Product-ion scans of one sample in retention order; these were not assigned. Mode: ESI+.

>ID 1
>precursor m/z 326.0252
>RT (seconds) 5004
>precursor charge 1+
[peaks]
(266.986, 100)
(224.979, 54)
(223.995, 27)
(267.011, 20)
(266.005, 14)
(249.974, 14)
(98.984, 13)
(267.993, 7)
(233.036, 5)
(153.070, 3)
(174.992, 3)
(163.034, 2)
(229.101, 2)

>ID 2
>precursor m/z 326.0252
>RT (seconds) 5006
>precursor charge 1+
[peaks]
(267.009, 100)
(251.018, 39)
(309.224, 36)
(308.204, 14)
(197.077, 12)
(285.148, 10)
(245.112, 10)
(253.227, 10)
(310.236, 8)
(175.027, 7)
(269.142, 6)
(239.241, 5)
(282.982, 5)
(132.982, 5)
(122.993, 4)
(266.071, 4)
(137.032, 4)
(221.206, 4)
(195.175, 4)
(181.134, 3)
(250.236, 3)
(265.141, 3)
(183.086, 3)
(281.239, 3)
(242.181, 3)
(268.152, 3)
(295.295, 3)
(89.062, 3)

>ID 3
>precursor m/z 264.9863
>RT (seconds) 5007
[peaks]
(222.976, 100)
(264.986, 46)
(223.978, 32)
(221.992, 7)
(224.979, 5)

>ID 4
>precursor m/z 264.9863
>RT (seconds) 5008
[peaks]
(247.242, 100)
(246.108, 17)
(205.135, 17)
(223.172, 11)
(219.208, 10)
(191.104, 9)
(209.154, 9)
(229.143, 8)
(207.114, 8)
(221.165, 8)
(181.111, 7)
(177.073, 7)
(149.107, 6)
(111.051, 6)
(163.121, 6)
(183.021, 6)
(125.143, 5)
(206.123, 5)
(135.043, 5)
(153.169, 5)
(248.296, 5)
(237.208, 4)
(123.024, 4)
(151.153, 4)
(222.128, 4)
(137.002, 4)
(95.058, 4)
(139.120, 3)

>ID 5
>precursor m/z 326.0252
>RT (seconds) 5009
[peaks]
(266.013, 100)
(308.216, 41)
(267.012, 35)
(307.234, 30)
(309.244, 11)
(265.202, 10)
(268.099, 8)
(284.145, 8)
(193.099, 7)
(280.302, 6)
(244.027, 6)
(263.241, 5)
(238.153, 5)
(252.250, 4)
(233.148, 4)
(289.335, 4)
(290.231, 4)
(298.256, 3)
(123.094, 3)
(241.063, 3)
(181.021, 3)
(291.313, 3)
(251.316, 3)
(111.128, 2)
(182.136, 2)
(262.314, 2)
(109.131, 2)
(229.260, 2)

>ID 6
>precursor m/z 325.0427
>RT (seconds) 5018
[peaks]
(264.970, 100)
(307.213, 90)
(265.953, 27)
(267.032, 26)
(306.198, 23)
(283.095, 15)
(289.203, 12)
(264.091, 12)
(181.032, 12)
(243.061, 11)
(279.175, 9)
(237.134, 8)
(193.075, 7)
(122.993, 7)
(251.073, 6)
(253.214, 5)
(241.194, 4)
(177.084, 4)
(281.227, 4)
(197.112, 4)
(308.251, 4)
(225.145, 3)
(179.120, 3)
(211.162, 3)
(183.047, 3)
(164.851, 3)
(223.106, 3)
(180.033, 3)

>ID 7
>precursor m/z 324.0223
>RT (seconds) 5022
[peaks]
(264.987, 100)
(264.003, 43)
(222.976, 18)
(239.000, 6)

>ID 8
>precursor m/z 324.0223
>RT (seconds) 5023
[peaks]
(306.183, 100)
(263.997, 74)
(305.167, 51)
(265.091, 36)
(307.152, 26)
(266.089, 19)
(238.911, 14)
(263.141, 14)
(179.012, 14)
(279.164, 12)
(282.045, 10)
(235.139, 10)
(221.191, 10)
(180.062, 9)
(288.216, 8)
(223.199, 8)
(123.052, 7)
(180.990, 7)
(278.206, 7)
(249.159, 7)
(277.076, 6)
(250.078, 6)
(268.166, 6)
(282.765, 5)
(280.084, 5)
(225.182, 5)
(252.212, 4)
(289.256, 4)

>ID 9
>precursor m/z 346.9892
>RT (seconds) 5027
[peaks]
(104.992, 100)
(286.980, 39)
(161.019, 26)
(186.995, 21)
(123.080, 21)
(301.738, 18)
(286.860, 18)
(319.300, 18)
(329.284, 17)
(343.754, 16)
(170.062, 15)
(236.278, 15)
(337.417, 15)
(304.841, 15)
(317.257, 14)
(319.378, 14)
(263.047, 14)
(97.908, 14)

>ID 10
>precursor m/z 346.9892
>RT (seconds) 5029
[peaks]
(329.351, 100)
(287.071, 56)
(289.107, 37)
(328.735, 22)
(264.964, 21)
(330.241, 19)
(305.099, 18)
(187.001, 18)
(285.233, 16)
(203.143, 14)
(263.062, 12)
(301.184, 12)
(137.018, 11)
(163.063, 10)
(209.144, 10)
(212.165, 9)
(217.122, 9)
(319.240, 8)
(270.114, 8)
(247.195, 7)
(283.218, 7)
(303.124, 7)
(178.992, 7)
(225.206, 7)
(164.804, 6)
(311.246, 6)
(237.032, 6)
(219.116, 6)

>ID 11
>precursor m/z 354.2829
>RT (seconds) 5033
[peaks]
(102.995, 100)
(175.020, 57)
(337.231, 34)
(336.338, 28)
(294.189, 10)
(266.970, 9)
(295.129, 5)
(296.144, 4)
(285.056, 4)
(312.238, 4)
(269.028, 4)
(319.369, 3)
(266.161, 3)
(272.289, 2)
(310.682, 2)
(271.124, 2)

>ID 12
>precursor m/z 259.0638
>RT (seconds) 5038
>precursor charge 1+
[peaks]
(217.047, 100)
(241.170, 62)
(156.825, 32)
(240.225, 19)
(231.142, 13)
(242.129, 13)
(199.211, 13)
(198.163, 10)
(177.045, 9)
(200.067, 7)
(215.072, 7)
(118.949, 7)
(173.016, 7)
(153.089, 5)
(110.942, 5)
(225.284, 4)
(128.868, 4)
(161.190, 4)
(216.191, 4)
(223.179, 4)
(159.064, 4)
(171.148, 4)
(188.201, 4)
(174.044, 3)
(203.153, 3)
(189.168, 3)
(179.056, 3)
(76.101, 2)

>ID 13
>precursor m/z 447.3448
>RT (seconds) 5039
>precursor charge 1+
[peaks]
(289.009, 100)
(140.978, 82)
(307.150, 37)
(85.031, 25)
(99.031, 19)
(148.924, 8)
(429.328, 8)
(431.063, 7)
(430.232, 3)
(83.061, 2)

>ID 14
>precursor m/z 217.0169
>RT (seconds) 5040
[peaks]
(157.041, 100)
(199.056, 37)
(173.072, 27)
(155.095, 24)
(175.076, 12)
(157.983, 10)
(198.202, 9)
(159.020, 8)
(111.100, 7)
(176.024, 7)
(199.932, 6)
(59.023, 4)
(115.127, 4)
(135.155, 3)
(180.986, 3)
(174.120, 3)
(171.159, 2)
(147.163, 2)
(128.966, 2)
(113.072, 2)

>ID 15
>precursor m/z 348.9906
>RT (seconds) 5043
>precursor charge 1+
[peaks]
(184.985, 100)
(104.992, 68)
(288.981, 68)
(331.239, 22)
(109.102, 22)
(123.117, 20)
(289.135, 17)
(196.206, 16)
(311.769, 15)
(124.854, 15)
(123.079, 15)
(304.237, 15)
(226.153, 15)
(120.957, 14)
(160.975, 13)
(112.911, 13)

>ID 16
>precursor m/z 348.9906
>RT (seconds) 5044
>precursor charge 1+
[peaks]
(331.207, 100)
(289.141, 31)
(291.045, 28)
(332.169, 17)
(267.012, 16)
(303.267, 10)
(305.284, 10)
(330.254, 9)
(313.342, 9)
(287.147, 8)
(187.027, 8)
(273.201, 6)
(321.223, 6)
(123.045, 6)
(307.181, 6)
(167.046, 5)
(275.129, 5)
(306.109, 5)
(137.057, 4)
(237.029, 4)
(209.249, 4)
(246.801, 4)
(251.231, 4)
(109.022, 4)
(179.069, 3)
(259.118, 3)
(290.072, 3)
(261.088, 3)

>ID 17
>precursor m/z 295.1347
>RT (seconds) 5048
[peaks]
(179.027, 100)
(277.211, 55)
(138.000, 53)
(277.139, 51)
(237.109, 46)
(237.057, 32)
(207.098, 30)
(178.973, 29)
(235.130, 28)
(235.034, 27)
(123.080, 26)
(180.915, 24)
(221.113, 21)
(123.041, 19)
(277.098, 18)
(116.969, 15)
(249.219, 15)
(141.090, 14)
(249.113, 14)
(237.147, 14)
(140.939, 14)
(129.170, 13)
(213.973, 12)
(159.121, 12)

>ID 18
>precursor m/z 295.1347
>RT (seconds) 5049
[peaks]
(277.146, 100)
(234.985, 24)
(237.095, 20)
(259.131, 12)
(123.040, 12)
(278.172, 12)
(267.232, 11)
(249.258, 11)
(179.049, 11)
(253.221, 9)
(137.130, 8)
(276.214, 6)
(221.162, 6)
(209.091, 6)
(177.054, 6)
(159.086, 5)
(195.053, 5)
(109.029, 5)
(239.198, 5)
(182.791, 5)
(213.085, 4)
(164.964, 4)
(252.281, 4)
(193.004, 4)
(139.101, 3)
(207.158, 3)
(149.137, 3)
(181.057, 3)

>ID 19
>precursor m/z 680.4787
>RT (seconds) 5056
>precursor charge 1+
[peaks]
(662.683, 100)
(663.576, 59)
(620.333, 41)
(624.493, 33)
(595.166, 23)
(662.020, 21)
(621.220, 21)
(599.247, 20)
(623.050, 19)
(595.962, 14)
(463.241, 12)
(638.602, 12)
(622.066, 11)
(636.442, 10)
(598.467, 9)
(603.244, 9)
(568.370, 9)
(602.492, 9)
(455.382, 8)
(635.448, 8)
(575.398, 8)
(497.389, 8)
(644.495, 7)
(604.762, 7)
(634.614, 7)
(537.432, 7)
(580.313, 7)
(608.441, 7)

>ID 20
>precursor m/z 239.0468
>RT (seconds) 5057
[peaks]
(196.039, 100)
(179.027, 59)
(197.040, 58)
(116.968, 42)
(195.036, 42)
(138.000, 33)
(180.995, 27)
(162.000, 20)
(117.971, 17)
(182.154, 10)
(222.185, 4)
(196.169, 3)
(134.978, 3)
(221.201, 3)
(156.011, 2)
(138.984, 2)

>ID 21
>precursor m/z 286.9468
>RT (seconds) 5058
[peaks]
(104.992, 100)
(177.067, 8)
(204.957, 3)
(205.044, 2)

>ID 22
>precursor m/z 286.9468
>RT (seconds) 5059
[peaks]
(104.920, 100)
(269.179, 30)
(205.021, 18)
(228.947, 11)
(177.027, 10)
(270.151, 8)
(227.087, 8)
(268.229, 7)
(241.150, 7)
(245.049, 6)
(230.736, 4)
(243.210, 4)
(147.016, 3)
(226.233, 3)
(191.206, 3)
(120.957, 3)
(259.250, 3)
(197.104, 3)
(136.989, 3)
(185.130, 3)
(253.285, 3)
(250.119, 3)
(186.834, 3)
(251.111, 2)
(240.006, 2)
(225.216, 2)
(201.953, 2)
(184.159, 2)

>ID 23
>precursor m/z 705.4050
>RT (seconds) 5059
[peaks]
(259.064, 100)
(184.073, 34)
(469.327, 25)
(453.218, 11)
(579.358, 8)
(327.076, 4)
(217.019, 3)
(512.897, 2)

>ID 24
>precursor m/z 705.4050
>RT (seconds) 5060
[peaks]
(469.395, 100)
(259.070, 64)
(579.420, 30)
(687.640, 25)
(645.408, 20)
(621.109, 7)
(647.433, 6)
(184.027, 6)
(686.742, 6)
(619.927, 6)
(646.404, 6)
(669.712, 5)
(688.642, 5)
(624.036, 4)
(559.487, 4)
(623.132, 4)
(617.554, 4)
(545.565, 4)
(580.511, 3)
(453.295, 3)
(475.125, 3)
(574.803, 3)
(631.598, 3)
(670.478, 3)
(616.521, 3)
(523.610, 3)
(557.527, 2)
(517.442, 2)

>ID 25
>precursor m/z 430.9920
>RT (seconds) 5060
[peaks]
(98.984, 100)
(104.992, 73)
(311.294, 63)
(208.953, 52)
(343.014, 26)
(210.950, 24)
(361.024, 13)
(312.297, 12)
(342.018, 11)
(320.920, 8)
(341.017, 7)
(360.025, 6)
(318.920, 5)
(227.039, 4)
(207.963, 4)
(371.158, 4)
(147.066, 4)
(186.994, 4)
(257.019, 4)
(408.188, 3)
(389.018, 3)
(316.923, 3)
(95.942, 3)
(175.788, 3)
(307.113, 3)
(185.145, 3)
(258.711, 3)

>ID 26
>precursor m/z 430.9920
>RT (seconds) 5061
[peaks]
(311.266, 100)
(320.862, 86)
(413.327, 83)
(343.097, 69)
(348.954, 44)
(318.975, 37)
(373.171, 29)
(312.259, 26)
(371.248, 26)
(237.037, 26)
(346.130, 21)
(412.277, 21)
(104.909, 17)
(414.275, 15)
(372.123, 11)
(208.897, 10)
(389.207, 10)
(370.364, 9)
(395.442, 9)
(368.150, 8)
(342.112, 8)
(387.186, 8)
(319.889, 7)
(361.015, 7)
(421.843, 7)
(367.114, 6)
(341.063, 6)
(369.197, 6)

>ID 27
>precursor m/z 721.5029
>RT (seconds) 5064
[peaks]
(184.073, 100)
(400.996, 12)
(185.076, 9)
(259.064, 8)
(207.968, 7)
(301.164, 6)
(601.927, 5)
(327.034, 5)
(570.493, 5)
(134.127, 4)
(388.954, 4)

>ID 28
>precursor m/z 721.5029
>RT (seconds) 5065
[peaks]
(703.771, 100)
(661.596, 76)
(703.137, 75)
(663.475, 69)
(704.554, 61)
(636.417, 57)
(184.120, 42)
(685.462, 29)
(639.473, 27)
(660.662, 22)
(397.304, 22)
(469.576, 19)
(637.352, 18)
(640.357, 17)
(591.180, 15)
(619.576, 15)
(686.425, 15)
(647.161, 14)
(533.510, 14)
(689.547, 13)
(485.479, 12)
(662.554, 12)
(678.870, 12)
(597.605, 12)
(517.166, 12)
(561.421, 12)
(551.470, 12)
(691.562, 11)

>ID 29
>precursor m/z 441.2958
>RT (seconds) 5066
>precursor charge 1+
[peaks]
(423.379, 100)
(381.189, 87)
(359.103, 39)
(383.297, 35)
(315.216, 27)
(309.196, 26)
(367.231, 26)
(424.422, 24)
(353.263, 23)
(259.100, 22)
(357.234, 18)
(405.310, 16)
(301.279, 15)
(385.219, 13)
(253.199, 13)
(235.106, 13)
(382.188, 12)
(384.259, 11)
(251.148, 10)
(356.191, 10)
(269.229, 10)
(267.140, 10)
(323.262, 9)
(211.154, 9)
(123.073, 8)
(197.105, 8)
(433.107, 8)
(311.221, 8)

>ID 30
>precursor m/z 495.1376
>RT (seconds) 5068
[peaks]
(259.064, 100)
(439.202, 71)
(383.140, 47)
(327.077, 15)
(217.017, 3)

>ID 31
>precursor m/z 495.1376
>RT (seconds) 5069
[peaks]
(258.981, 100)
(439.194, 93)
(477.401, 20)
(435.393, 9)
(476.491, 9)
(413.172, 8)
(434.508, 5)
(383.235, 4)
(437.212, 4)
(421.262, 3)
(478.199, 3)
(459.422, 3)
(331.014, 2)
(449.455, 2)
(407.354, 2)

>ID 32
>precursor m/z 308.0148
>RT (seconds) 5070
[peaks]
(290.270, 100)
(266.996, 70)
(289.222, 55)
(291.155, 43)
(248.164, 37)
(178.069, 29)
(249.238, 20)
(266.122, 19)
(149.007, 13)
(235.231, 12)
(280.173, 11)
(265.155, 10)
(250.166, 10)
(195.165, 9)
(206.168, 9)
(137.031, 9)
(181.187, 8)
(163.083, 8)
(247.151, 8)
(264.317, 7)
(193.172, 6)
(229.179, 6)
(209.013, 5)
(274.187, 5)
(233.238, 5)
(272.262, 5)
(223.020, 5)
(208.054, 5)

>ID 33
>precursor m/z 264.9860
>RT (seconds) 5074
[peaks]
(222.976, 100)
(264.987, 77)
(223.978, 31)
(221.993, 7)
(224.979, 5)
(247.972, 3)

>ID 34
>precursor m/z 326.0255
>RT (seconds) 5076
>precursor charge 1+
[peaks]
(224.979, 100)
(266.987, 97)
(223.994, 43)
(233.036, 14)
(249.974, 14)
(98.984, 14)
(267.012, 13)
(153.070, 11)
(266.005, 10)
(251.047, 9)
(267.992, 7)
(229.101, 6)
(215.026, 6)
(163.034, 3)
(228.094, 3)
(152.061, 3)
(216.989, 3)
(207.975, 2)
(309.070, 2)

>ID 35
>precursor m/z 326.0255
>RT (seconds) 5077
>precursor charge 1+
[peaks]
(266.978, 100)
(250.953, 35)
(309.168, 26)
(245.074, 14)
(197.017, 11)
(253.147, 10)
(308.281, 10)
(310.177, 6)
(285.072, 5)
(132.963, 5)
(182.932, 5)
(175.011, 5)
(267.966, 4)
(265.995, 4)
(269.053, 4)
(283.225, 4)
(239.125, 4)
(136.884, 4)
(123.085, 4)
(195.014, 4)
(221.217, 3)
(281.257, 3)
(177.144, 3)
(279.244, 3)
(284.124, 3)
(299.191, 3)
(291.231, 2)
(265.277, 2)

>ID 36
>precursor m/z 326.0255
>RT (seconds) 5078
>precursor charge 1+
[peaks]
(266.024, 100)
(308.237, 33)
(307.280, 29)
(267.022, 25)
(309.204, 18)
(265.131, 9)
(268.113, 8)
(290.267, 6)
(244.124, 6)
(181.112, 5)
(283.339, 5)
(284.181, 5)
(238.225, 4)
(280.265, 4)
(289.263, 4)
(269.272, 4)
(264.167, 3)
(183.094, 3)
(241.165, 3)
(263.206, 3)
(251.117, 3)
(233.188, 3)
(239.162, 3)
(182.094, 3)
(193.168, 3)
(190.113, 2)
(123.081, 2)
(298.261, 2)

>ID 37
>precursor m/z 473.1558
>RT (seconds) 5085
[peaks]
(195.036, 100)
(417.218, 69)
(361.156, 57)
(237.082, 24)
(116.968, 17)
(305.094, 14)
(104.992, 12)
(296.941, 9)
(103.076, 6)
(269.138, 5)
(325.162, 4)
(267.124, 4)
(137.057, 4)
(363.174, 4)
(220.961, 4)

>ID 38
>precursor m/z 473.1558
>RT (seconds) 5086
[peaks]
(237.065, 100)
(417.249, 84)
(455.438, 37)
(413.304, 16)
(454.525, 15)
(415.237, 13)
(456.399, 12)
(195.090, 10)
(391.152, 8)
(387.962, 8)
(399.360, 6)
(341.330, 6)
(414.270, 5)
(437.334, 5)
(431.302, 4)
(401.272, 4)
(412.349, 4)
(367.116, 3)
(369.252, 3)
(269.131, 3)
(291.130, 3)
(429.308, 3)
(385.430, 3)
(285.204, 3)
(279.213, 3)
(384.365, 3)
(464.958, 3)
(411.462, 2)

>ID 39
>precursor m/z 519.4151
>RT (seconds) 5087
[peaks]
(501.421, 100)
(459.295, 41)
(461.255, 33)
(502.399, 24)
(437.141, 22)
(483.423, 13)
(460.419, 13)
(431.286, 10)
(387.249, 10)
(445.266, 10)
(462.365, 10)
(434.108, 9)
(435.087, 9)
(477.355, 8)
(311.176, 7)
(473.431, 7)
(457.383, 7)
(195.033, 7)
(412.978, 7)
(354.942, 6)
(347.215, 6)
(405.236, 6)
(476.202, 5)
(478.318, 5)
(373.325, 5)
(375.387, 4)
(443.430, 4)
(479.144, 4)

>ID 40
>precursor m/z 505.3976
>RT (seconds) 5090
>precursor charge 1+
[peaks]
(487.473, 100)
(445.438, 32)
(497.075, 29)
(488.364, 27)
(447.368, 19)
(423.130, 19)
(417.353, 14)
(421.153, 13)
(486.675, 12)
(444.821, 10)
(420.148, 10)
(269.045, 8)
(431.443, 8)
(469.501, 7)
(424.189, 7)
(446.309, 6)
(459.668, 6)
(489.151, 6)
(496.318, 6)
(429.376, 5)
(443.537, 5)
(343.285, 5)
(389.380, 5)
(419.411, 5)
(293.199, 5)
(335.302, 5)
(341.124, 5)
(411.338, 5)

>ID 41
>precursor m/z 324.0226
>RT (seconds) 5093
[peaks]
(306.241, 100)
(264.048, 71)
(265.031, 52)
(305.191, 49)
(307.302, 26)
(266.213, 21)
(263.078, 14)
(288.312, 13)
(239.078, 12)
(282.327, 12)
(179.033, 10)
(262.238, 10)
(181.078, 9)
(287.332, 8)
(278.176, 8)
(267.152, 8)
(209.046, 7)
(180.063, 7)
(137.059, 7)
(245.905, 7)
(194.966, 6)
(277.197, 6)
(207.165, 6)
(261.220, 6)
(295.312, 5)
(268.238, 5)
(289.339, 5)
(111.107, 4)

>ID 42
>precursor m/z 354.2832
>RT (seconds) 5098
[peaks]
(102.996, 100)
(175.031, 55)
(337.223, 29)
(336.239, 26)
(267.050, 8)
(294.162, 8)
(295.122, 5)
(319.196, 4)
(269.089, 4)
(280.166, 3)
(284.862, 3)
(296.156, 3)
(318.252, 2)
(266.178, 2)
(308.126, 2)
(311.118, 2)
(181.112, 2)
(137.121, 2)

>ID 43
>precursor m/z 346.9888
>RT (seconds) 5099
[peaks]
(329.312, 100)
(287.154, 59)
(203.153, 32)
(265.054, 32)
(289.147, 31)
(311.241, 30)
(328.357, 30)
(303.211, 27)
(305.104, 26)
(187.014, 26)
(319.370, 25)
(273.166, 20)
(123.126, 19)
(263.142, 14)
(285.255, 14)
(179.198, 13)
(161.070, 12)
(177.139, 11)
(330.279, 11)
(306.053, 11)
(135.117, 9)
(133.066, 7)
(215.107, 7)
(262.111, 7)
(223.121, 7)
(259.236, 7)
(149.148, 7)
(219.204, 7)

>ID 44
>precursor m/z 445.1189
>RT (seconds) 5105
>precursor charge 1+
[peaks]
(429.078, 100)
(427.361, 15)
(436.882, 9)
(385.189, 8)
(387.169, 6)
(371.228, 6)
(341.026, 5)
(360.211, 3)
(363.070, 3)
(313.298, 3)
(311.219, 3)
(429.746, 2)
(195.084, 2)
(403.319, 2)
(253.123, 2)
(401.250, 2)

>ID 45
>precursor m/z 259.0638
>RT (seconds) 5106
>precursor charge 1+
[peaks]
(217.022, 100)
(241.204, 75)
(156.987, 49)
(240.203, 29)
(199.070, 26)
(201.154, 19)
(242.241, 15)
(177.044, 15)
(223.129, 11)
(214.120, 11)
(200.073, 8)
(215.200, 8)
(231.036, 8)
(161.099, 8)
(218.104, 7)
(212.017, 7)
(213.174, 7)
(216.171, 7)
(187.132, 6)
(174.205, 6)
(163.214, 5)
(176.188, 5)
(221.898, 5)
(189.154, 5)
(115.047, 4)
(195.244, 4)
(80.999, 4)
(197.075, 3)

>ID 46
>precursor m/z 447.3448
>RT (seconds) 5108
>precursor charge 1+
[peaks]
(289.053, 100)
(141.021, 83)
(307.121, 38)
(85.050, 26)
(99.022, 19)
(431.104, 9)
(148.906, 8)
(429.366, 7)
(287.323, 3)
(387.059, 3)
(389.156, 2)
(83.098, 2)

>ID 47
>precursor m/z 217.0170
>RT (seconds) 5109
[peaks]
(157.058, 100)
(199.117, 69)
(173.014, 56)
(155.040, 39)
(175.058, 20)
(173.958, 12)
(114.095, 11)
(200.019, 7)
(158.035, 6)
(171.066, 5)
(129.029, 5)
(159.089, 5)
(170.085, 4)
(123.144, 4)
(134.977, 3)
(176.049, 3)
(115.050, 3)
(181.146, 3)
(143.918, 3)
(111.065, 3)
(190.004, 3)
(182.180, 3)

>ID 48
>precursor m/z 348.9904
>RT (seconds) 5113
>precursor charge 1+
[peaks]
(331.321, 100)
(266.978, 30)
(291.145, 28)
(289.253, 24)
(313.217, 17)
(332.277, 14)
(247.121, 13)
(305.233, 13)
(181.128, 12)
(261.071, 11)
(307.222, 11)
(186.992, 11)
(303.283, 10)
(195.079, 9)
(272.867, 8)
(233.114, 8)
(321.201, 7)
(330.235, 7)
(287.272, 7)
(177.191, 7)
(229.111, 7)
(191.087, 6)
(275.122, 6)
(289.959, 6)
(245.093, 5)
(306.178, 5)
(208.978, 5)
(320.288, 5)

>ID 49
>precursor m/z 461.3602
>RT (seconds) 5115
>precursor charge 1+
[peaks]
(149.023, 100)
(461.353, 66)
(181.082, 11)
(387.229, 11)
(255.118, 11)
(329.195, 11)
(222.976, 11)
(109.101, 10)
(443.355, 10)
(179.024, 8)
(172.125, 8)
(253.141, 7)
(156.176, 7)
(358.737, 7)
(159.924, 6)
(329.156, 6)
(134.010, 6)
(94.898, 6)
(119.057, 6)

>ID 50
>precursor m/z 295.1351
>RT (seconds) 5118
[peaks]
(277.187, 100)
(237.038, 41)
(234.975, 35)
(123.140, 13)
(278.158, 13)
(259.252, 12)
(221.141, 11)
(253.146, 11)
(179.154, 10)
(207.073, 9)
(181.130, 6)
(276.146, 6)
(267.261, 5)
(193.246, 5)
(137.130, 4)
(239.211, 4)
(249.237, 4)
(165.182, 4)
(211.215, 4)
(151.161, 4)
(251.245, 3)
(149.184, 3)
(169.096, 3)
(177.118, 3)
(171.109, 3)
(203.077, 3)
(225.123, 3)
(175.151, 3)

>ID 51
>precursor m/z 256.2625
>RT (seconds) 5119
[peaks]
(238.104, 100)
(239.074, 74)
(196.073, 34)
(214.065, 27)
(213.039, 13)
(198.104, 12)
(169.039, 10)
(221.244, 10)
(170.139, 8)
(154.042, 8)
(211.166, 7)
(228.097, 7)
(195.133, 7)
(175.016, 7)
(88.069, 6)
(185.222, 6)
(125.044, 6)
(215.006, 5)
(153.010, 5)
(197.037, 5)
(183.037, 5)
(111.046, 5)
(139.016, 5)
(182.018, 5)
(220.141, 4)
(199.181, 4)
(239.746, 4)
(184.061, 4)

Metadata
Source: Homo sapiens
Acquired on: LTQ Orbitrap Velos
Study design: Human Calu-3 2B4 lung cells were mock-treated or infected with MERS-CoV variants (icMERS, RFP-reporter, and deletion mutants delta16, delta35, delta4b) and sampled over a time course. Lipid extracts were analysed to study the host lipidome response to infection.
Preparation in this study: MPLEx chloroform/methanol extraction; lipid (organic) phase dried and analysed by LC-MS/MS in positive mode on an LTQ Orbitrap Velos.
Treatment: MERS-CoV expressing RFP infection
Material: Calu-3 2B4 cells
Time: 0 hours
Method: lipidomics, positive mode
Dataset: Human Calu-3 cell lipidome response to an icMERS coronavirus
